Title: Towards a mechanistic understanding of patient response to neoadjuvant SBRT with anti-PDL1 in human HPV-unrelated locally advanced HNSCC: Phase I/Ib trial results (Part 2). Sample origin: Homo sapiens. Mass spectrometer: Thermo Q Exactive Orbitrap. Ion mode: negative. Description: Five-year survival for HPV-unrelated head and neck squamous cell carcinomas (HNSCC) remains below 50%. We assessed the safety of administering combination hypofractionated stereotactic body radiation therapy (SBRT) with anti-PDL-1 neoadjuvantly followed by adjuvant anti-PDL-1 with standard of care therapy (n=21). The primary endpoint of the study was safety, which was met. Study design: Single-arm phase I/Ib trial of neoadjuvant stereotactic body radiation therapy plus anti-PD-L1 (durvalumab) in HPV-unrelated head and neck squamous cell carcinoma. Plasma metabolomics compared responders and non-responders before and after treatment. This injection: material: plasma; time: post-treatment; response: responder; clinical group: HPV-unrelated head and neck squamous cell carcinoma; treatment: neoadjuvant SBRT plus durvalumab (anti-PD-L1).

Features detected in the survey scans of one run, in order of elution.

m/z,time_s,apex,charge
92.013,134,4.8e4,-
122.054,134,4.5e4,-
232.037,134,4.5e4,-
78.008,134,4.5e4,-
213.041,135,5.0e4,-
224.093,135,4.6e4,-
187.062,136,2.0e5,-
180.040,136,8.7e4,-
164.045,136,1.5e5,-
158.054,136,1.4e5,-
145.998,136,9.1e4,-
264.100,136,8.3e4,-
228.052,136,8.2e4,-
93.044,136,8.1e4,-
176.045,136,8.0e4,-
266.079,136,7.9e4,-
149.034,136,7.2e4,-
122.011,136,6.8e4,-
164.057,136,5.9e4,-
295.807,136,5.9e4,-
255.063,136,5.8e4,-
279.075,136,5.0e4,-
291.075,136,3.9e4,-
228.088,136,3.6e4,-
105.008,136,1.1e5,-
96.031,136,6.0e4,-
124.027,136,5.5e4,-
201.060,136,4.0e4,-
222.053,137,1.9e5,-
211.037,137,1.8e5,-
215.032,137,1.6e5,-
128.024,137,1.5e5,-
224.068,137,1.4e5,-
93.027,137,1.3e5,-
250.084,137,1.3e5,-
235.073,137,1.2e5,-
172.038,137,1.2e5,-
191.057,137,1.1e5,-
109.022,137,1.0e5,-
134.022,137,9.3e4,-
212.068,137,9.2e4,-
189.052,137,8.9e4,-
189.028,137,8.7e4,-
122.022,137,7.5e4,-
214.060,137,7.0e4,-
198.029,137,6.7e4,-
105.027,137,6.4e4,-
224.032,137,6.3e4,-
136.998,137,6.0e4,-
263.080,137,5.2e4,-
275.080,137,5.2e4,-
203.044,137,4.9e4,-
150.049,137,4.8e4,-
253.048,137,4.6e4,-
92.013,137,4.5e4,-
201.052,137,1.9e5,-
215.068,137,1.7e5,-
109.998,137,1.6e5,-
123.038,137,1.6e5,-
185.033,137,1.3e5,-
214.036,137,1.3e5,-
158.022,137,1.3e5,-
171.054,137,1.3e5,-
240.063,137,1.2e5,-
234.053,137,1.0e5,-
254.079,137,1.0e5,-
135.038,137,9.5e4,-
212.045,137,9.5e4,-
173.009,137,9.3e4,-
157.038,137,8.6e4,-
117.008,137,6.6e4,-
256.059,137,6.6e4,-
81.044,137,6.5e4,-
134.018,137,6.2e4,-
262.084,137,5.9e4,-
195.030,137,5.7e4,-
111.038,137,5.2e4,-
189.065,137,5.1e4,-
185.070,137,4.9e4,-
211.062,137,4.8e4,-
83.995,137,4.5e4,-
239.032,137,4.0e4,-
126.008,137,3.9e4,-
180.018,137,3.9e4,-
110.011,137,3.8e4,-
183.054,137,1.9e5,-
187.049,137,1.5e5,-
129.019,137,1.5e5,-
196.026,137,1.5e5,-
229.047,137,1.4e5,-
165.020,137,1.3e5,-
181.026,137,1.3e5,-
223.037,137,1.3e5,-
192.031,137,1.2e5,-
206.046,137,1.1e5,-
196.050,137,9.9e4,-
224.057,137,9.3e4,-
162.017,137,8.3e4,-
208.026,137,7.7e4,-
217.047,137,7.5e4,-
